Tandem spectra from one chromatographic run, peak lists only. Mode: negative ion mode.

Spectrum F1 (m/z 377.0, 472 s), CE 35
204.4 7
206.5 6
220.0 3
232.4 5
234.3 2
238.1 3
240.3 4
246.3 2
248.2 5
250.3 6
252.5 8
254.3 3
256.3 6
260.2 2
264.4 5
268.4 8
272.4 11
280.7 100
281.8 3
286.3 4
288.3 8
292.5 8
296.3 11
308.5 12
310.2 7
312.4 6
316.5 48
317.7 2
328.4 10
333.3 3
336.5 39
338.3 3
348.6 6
356.5 51

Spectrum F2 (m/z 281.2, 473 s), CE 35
216.3 39
240.1 8
252.2 10
260.2 53
281.5 100

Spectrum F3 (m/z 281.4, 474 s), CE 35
110.0 100
200.2 100

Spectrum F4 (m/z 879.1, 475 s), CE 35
394.3 19
400.6 86
402.4 57
406.5 33
408.4 29
430.4 38
434.3 19
440.2 57
462.3 29
464.7 57
468.5 33
472.5 24
490.7 38
492.2 29
514.6 19
532.6 19
534.6 62
546.5 38
554.8 71
555.6 38
567.7 29
568.5 29
586.3 57
602.6 43
618.4 57
626.7 24
628.4 86
634.5 38
646.7 100
648.5 43
654.5 71
664.8 19
674.9 90
714.8 67
778.8 19
798.7 29

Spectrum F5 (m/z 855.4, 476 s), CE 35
302.7 20
354.4 27
360.5 16
362.5 16
388.6 73
406.4 16
407.3 33
436.4 16
470.4 20
480.4 29
498.5 29
506.6 43
514.4 18
530.5 33
543.7 18
544.5 35
547.5 16
550.8 20
554.8 20
555.8 12
564.4 12
588.7 22
596.7 35
600.6 24
620.6 20
630.5 20
650.8 24
654.7 20
672.7 12
694.8 14
710.8 16
756.5 14
788.7 12
794.7 37
834.8 12
855.3 100

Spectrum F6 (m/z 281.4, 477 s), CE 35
177.9 73
260.4 100

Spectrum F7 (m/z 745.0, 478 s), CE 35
304.6 19
312.7 21
350.4 17
352.2 13
376.4 15
392.4 17
396.4 17
404.7 13
408.6 27
409.4 13
424.4 13
440.4 24
444.2 14
454.7 17
460.8 35
462.5 21
473.3 21
476.6 19
478.5 23
492.6 16
500.5 34
518.6 26
520.6 40
538.5 36
540.6 23
560.7 39
594.2 14
596.8 17
600.6 20
620.6 25
644.5 16
680.6 49
684.6 21
704.5 34
724.7 38
744.7 100

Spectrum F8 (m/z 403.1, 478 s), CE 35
178.4 12
182.3 13
234.3 13
238.4 17
240.3 8
254.5 17
258.5 13
266.3 9
270.2 4
274.3 16
278.2 17
278.8 5
286.3 4
288.2 6
290.4 14
296.3 5
298.2 42
302.4 22
312.8 16
314.7 17
316.6 29
318.6 24
320.4 23
322.4 76
324.7 8
334.5 20
338.4 18
342.4 59
343.7 7
354.5 26
356.6 16
358.4 19
360.4 12
362.4 100
382.4 85
384.4 14

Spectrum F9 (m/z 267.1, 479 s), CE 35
112.2 21
116.3 13
132.4 34
140.3 14
154.3 20
162.4 48
178.2 78
182.4 75
198.3 23
202.4 32
203.5 13
206.3 47
216.4 56
226.4 63
246.4 100

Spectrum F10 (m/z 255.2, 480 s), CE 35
104.3 9
116.4 11
128.2 7
129.0 6
142.4 17
150.6 11
152.3 10
170.3 100
172.1 11
186.2 7
190.2 14
192.2 3
194.4 51
195.6 7
196.5 8
206.2 2
210.1 3
210.8 13
211.4 6
214.3 46
215.2 4
234.4 40
236.4 19
255.5 14

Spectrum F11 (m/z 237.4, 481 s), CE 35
104.3 24
132.4 47
142.8 12
145.3 6
148.3 11
152.3 32
154.1 2
166.2 7
168.8 4
170.4 18
172.6 29
176.3 25
178.1 3
180.4 7
188.4 11
196.4 24
197.2 11
216.4 100
217.6 9
218.1 3
237.5 16

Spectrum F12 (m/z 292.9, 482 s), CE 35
142.3 9
158.2 2
160.1 4
162.2 3
164.0 2
169.0 3
180.4 21
186.2 8
188.5 46
191.5 12
192.4 93
193.4 11
208.4 16
214.9 2
216.5 13
219.6 26
220.5 42
228.2 16
228.8 5
232.3 45
235.5 100
246.1 11
248.5 33
252.4 19
272.3 38
274.4 32
293.1 5

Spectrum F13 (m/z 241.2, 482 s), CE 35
116.4 100
130.1 25
132.4 66
134.4 7
154.6 27
156.5 19
160.4 15
161.1 10
172.3 29
176.6 15
180.3 10
182.5 24
192.3 10
196.5 53
200.4 15
220.4 92
222.4 7

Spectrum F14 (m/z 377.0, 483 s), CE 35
202.8 6
206.2 4
208.3 8
212.2 4
224.3 8
226.7 21
232.3 8
238.3 7
240.2 9
242.3 8
244.2 6
246.2 3
248.3 7
248.7 4
252.5 17
253.1 3
268.3 9
272.3 24
276.4 14
280.5 22
288.6 6
290.4 3
292.4 13
296.3 26
308.4 22
312.4 51
316.4 97
328.5 8
330.4 4
332.6 9
336.4 60
338.3 3
348.6 10
356.4 100
358.4 15
359.6 8

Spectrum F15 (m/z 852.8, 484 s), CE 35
304.6 22
330.6 30
351.5 32
364.5 26
368.4 29
374.3 26
386.3 25
403.5 22
408.5 23
414.3 24
420.5 21
428.4 22
452.3 21
488.5 48
492.7 22
500.5 24
502.5 27
522.6 22
524.6 24
544.6 21
554.4 27
564.5 31
568.5 33
570.5 23
588.5 25
608.5 26
618.7 27
628.6 52
647.2 36
668.6 25
693.1 32
732.8 28
752.9 26
812.8 24
832.8 30
852.7 100

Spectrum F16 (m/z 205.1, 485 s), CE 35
100.1 10
116.2 61
120.4 100
122.3 7
136.3 11
140.4 61
144.5 20
146.8 13
160.3 26
164.4 65
165.1 13
176.5 6
184.4 62
184.9 8
205.3 14

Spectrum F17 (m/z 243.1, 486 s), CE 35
100.0 4
126.3 6
128.1 5
130.1 16
134.3 9
138.4 22
150.0 5
152.9 6
154.1 5
156.2 7
162.2 5
176.1 3
178.3 19
179.1 7
180.5 17
182.2 26
182.7 6
183.0 7
184.2 4
194.3 10
197.2 5
198.4 29
202.4 26
213.7 6
214.4 17
222.4 100
224.1 2
224.5 12
243.4 29

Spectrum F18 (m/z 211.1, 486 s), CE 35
116.3 20
126.3 28
136.3 46
138.3 28
139.4 15
142.4 73
144.2 7
146.4 25
148.7 30
150.8 11
154.2 30
164.3 35
166.4 44
167.0 44
168.3 11
170.4 56
172.7 25
174.2 8
182.4 54
190.2 100
191.1 38

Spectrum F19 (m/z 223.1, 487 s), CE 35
110.4 3
114.3 6
116.4 29
120.5 11
140.2 9
142.5 5
150.2 7
154.4 24
155.2 20
156.1 3
158.4 55
162.3 5
174.3 11
176.4 3
178.5 15
182.3 100
183.1 5
194.4 13
202.4 72

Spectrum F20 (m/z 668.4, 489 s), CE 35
310.3 25
318.6 38
322.3 28
330.4 23
344.5 23
374.6 36
380.6 57
381.7 23
384.3 35
390.5 28
395.6 23
404.5 31
418.4 35
420.4 39
425.4 28
436.4 24
439.4 35
443.4 49
444.4 23
452.4 35
454.3 24
460.4 26
462.5 33
464.6 68
479.4 26
484.4 30
504.5 54
505.7 30
524.5 47
548.7 24
568.6 30
588.6 33
627.7 24
628.7 39
648.7 68
668.6 100

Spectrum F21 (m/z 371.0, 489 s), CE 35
112.2 13
171.1 5
196.2 13
198.3 11
202.2 14
205.2 5
226.3 6
232.4 15
236.3 6
242.4 11
244.3 15
245.0 8
246.3 29
250.3 10
252.3 5
254.3 7
262.1 6
266.5 24
274.5 11
282.5 29
284.0 7
286.3 14
290.5 21
298.1 10
302.5 38
304.4 7
306.3 8
309.2 5
310.4 89
322.6 22
324.6 39
326.5 12
330.5 100
350.4 84
351.3 5
352.4 93

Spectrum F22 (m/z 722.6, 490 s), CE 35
282.6 100
284.1 5
318.5 2
380.6 2
388.7 5
402.3 2
422.4 3
428.6 3
455.7 5
470.3 2
478.6 4
498.5 4
506.3 7
516.2 7
534.7 2
556.8 4
722.3 65

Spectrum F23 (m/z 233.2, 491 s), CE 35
120.5 8
148.2 22
166.3 10
172.2 6
184.4 7
186.3 17
192.3 45
202.8 2
204.3 44
212.1 18
214.3 100
233.2 42

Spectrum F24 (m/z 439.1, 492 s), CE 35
134.3 12
152.7 10
230.5 15
246.2 8
248.2 8
250.4 8
254.4 11
274.7 10
284.3 9
306.5 24
312.3 23
314.4 46
318.1 13
318.6 17
328.7 23
330.3 9
332.4 19
334.5 36
338.3 34
339.8 13
341.8 10
348.5 8
350.4 11
352.4 36
354.4 31
358.5 75
374.4 8
378.4 83
380.3 9
382.7 19
390.5 18
392.4 9
398.4 75
418.4 100
420.1 8
420.9 8

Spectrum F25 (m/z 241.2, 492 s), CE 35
116.3 49
132.4 78
136.3 26
136.9 2
152.2 16
154.3 36
156.3 64
157.1 8
158.3 11
159.1 12
172.4 14
180.5 28
192.3 29
193.0 11
196.3 46
198.5 12
200.5 18
213.0 4
219.9 5
220.4 100
221.9 5
222.8 8
241.4 14

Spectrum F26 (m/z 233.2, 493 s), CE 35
128.4 12
166.1 9
186.1 9
192.1 7
204.5 46
212.4 41
214.4 100
233.3 10

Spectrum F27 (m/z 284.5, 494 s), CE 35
140.4 4
142.2 1
152.4 4
160.3 9
166.1 1
174.2 2
176.5 6
180.5 17
184.5 6
186.6 14
194.4 7
196.2 3
198.2 12
199.9 7
202.3 8
216.4 23
220.3 12
224.4 9
236.4 8
243.3 1
244.3 42
264.4 34
266.2 2
284.3 100

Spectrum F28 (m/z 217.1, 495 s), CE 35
126.3 23
132.3 35
136.1 18
144.2 5
148.3 29
152.4 29
154.5 14
156.2 63
156.6 10
166.2 7
172.6 25
176.4 24
188.6 59
189.4 7
196.3 100
198.3 14

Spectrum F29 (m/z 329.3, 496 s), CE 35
112.1 5
174.5 20
176.5 14
177.0 5
182.3 23
184.8 10
192.1 4
204.5 19
206.1 12
209.0 6
210.3 16
216.6 16
220.3 14
222.5 17
224.6 21
232.2 11
240.1 5
244.2 2
248.5 33
260.2 31
261.6 23
262.2 4
264.3 9
282.3 27
282.8 16
284.4 16
288.3 58
308.4 100
309.5 52
310.7 11
329.4 18

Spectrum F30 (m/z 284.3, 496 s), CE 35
136.5 8
150.2 3
170.6 2
178.4 2
193.5 6
196.0 25
197.4 16
199.4 7
200.1 3
202.2 8
216.1 6
220.5 34
221.9 11
227.8 3
237.6 6
240.4 15
243.4 3
243.7 6
244.3 10
255.3 13
264.2 100
284.3 37

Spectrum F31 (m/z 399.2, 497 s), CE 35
155.3 13
226.6 14
230.3 19
234.2 8
246.5 11
254.5 51
258.1 9
262.5 17
268.5 6
272.3 5
274.3 20
276.4 13
278.2 13
292.4 12
294.4 22
298.2 37
310.4 18
314.4 94
316.5 20
318.5 100
319.4 21
322.4 4
330.2 12
330.7 6
332.4 17
334.3 10
334.8 6
338.5 74
350.4 35
354.4 10
358.4 85
363.4 4
370.5 15
378.4 85
380.3 24
381.4 18

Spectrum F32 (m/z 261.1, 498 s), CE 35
154.4 22
155.4 2
155.9 2
156.5 3
171.9 5
172.5 4
176.4 8
192.2 3
192.7 3
214.5 100
216.3 4
217.0 4
220.3 3
220.8 3
232.3 9
240.4 30
242.4 4

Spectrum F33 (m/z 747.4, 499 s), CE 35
300.4 42
314.6 54
326.5 88
330.3 40
332.3 33
366.3 50
376.5 100
382.7 37
414.3 44
416.4 63
418.3 38
424.4 48
426.6 37
436.7 52
438.4 62
442.4 35
446.5 54
502.5 81
510.5 37
514.5 50
518.5 46
522.5 92
524.5 31
546.4 52
548.5 35
556.6 33
558.6 71
560.5 42
562.9 62
587.6 52
606.7 50
626.7 85
643.9 42
646.5 33
666.7 63
726.7 54

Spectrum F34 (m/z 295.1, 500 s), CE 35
104.1 3
146.2 7
154.2 5
158.3 25
159.0 5
162.4 16
166.3 7
170.2 15
178.5 11
182.1 9
186.6 10
188.4 31
190.5 46
194.4 20
210.3 16
216.2 23
228.3 16
230.4 47
234.5 67
235.1 2
244.3 33
250.5 5
254.3 100
266.4 7
266.7 23
274.4 55
275.1 10
276.2 32

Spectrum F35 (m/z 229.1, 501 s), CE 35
116.3 10
138.4 9
140.4 7
142.3 18
156.6 7
160.3 35
164.3 24
166.5 16
167.1 4
167.8 3
168.5 11
169.2 2
178.9 6
180.4 28
182.6 11
184.4 34
188.4 31
208.4 100
210.4 17
213.3 5

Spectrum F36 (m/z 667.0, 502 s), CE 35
306.3 46
310.6 31
332.4 48
338.1 31
342.3 36
346.2 30
364.4 31
374.6 39
376.3 38
378.3 30
388.5 47
390.5 53
394.4 33
398.4 39
416.5 47
418.4 31
434.3 40
436.5 49
442.5 67
454.6 31
460.3 49
462.5 72
478.5 34
482.5 66
502.5 30
506.5 32
522.5 31
526.5 35
546.6 41
566.7 75
580.9 35
586.3 43
606.6 88
626.7 62
646.6 76
666.6 100

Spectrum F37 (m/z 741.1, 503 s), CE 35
349.7 18
356.3 28
364.3 19
376.5 23
400.6 24
412.4 31
430.0 20
446.4 16
454.4 20
456.5 30
462.4 44
472.5 43
476.3 25
508.5 18
512.5 37
516.5 22
518.4 48
532.6 25
536.6 49
554.7 17
556.6 37
558.4 16
560.5 20
564.6 25
574.5 18
578.6 33
580.7 20
600.6 63
614.7 29
616.5 19
636.5 16
640.8 23
680.8 48
700.6 31
720.6 76
740.8 100

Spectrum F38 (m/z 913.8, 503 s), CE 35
256.6 18
326.6 24
327.7 6
344.6 4
346.7 67
374.7 4
386.8 19
394.8 12
417.6 3
436.7 11
548.8 14
605.0 100
635.0 11
913.4 67

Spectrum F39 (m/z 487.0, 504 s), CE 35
226.2 7
248.3 12
278.4 11
298.4 24
300.4 35
302.4 95
306.4 14
308.5 6
312.4 7
316.5 35
318.3 8
322.4 100
326.8 7
330.5 22
334.4 8
338.4 18
340.5 15
342.4 57
346.5 15
360.2 7
362.3 25
366.4 10
367.1 6
378.5 14
380.4 12
382.4 32
384.4 7
386.4 28
398.5 12
400.6 6
406.3 38
418.3 11
426.4 56
446.4 27
466.5 28
468.5 13

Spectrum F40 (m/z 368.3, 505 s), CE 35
130.3 100
245.2 4
308.1 7
309.2 8
309.7 6
324.7 5
327.8 29
350.8 11
352.7 43

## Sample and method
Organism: Mus musculus
MS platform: ABI Sciex 5500 QTrap
Preparation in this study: Lens homogenized in PBS, chloroform/methanol extraction with NaCl phase separation, dried organic phase reconstituted in chloroform/methanol; reversed-phase C18 LC, negative mode on ABI Sciex 5500 QTrap (EMS with IDA, precursor scans).
Time: embryonic day 18.5
Genotype: wild type
Method: EMS with IDA, negative mode, C18
Material: embryonic eye lens
Sample: sample source: Eye lens tissue
Study: Deficiency in glutathione peroxidase 4 (GPX4) results in abnormal lens development and newborn cataract
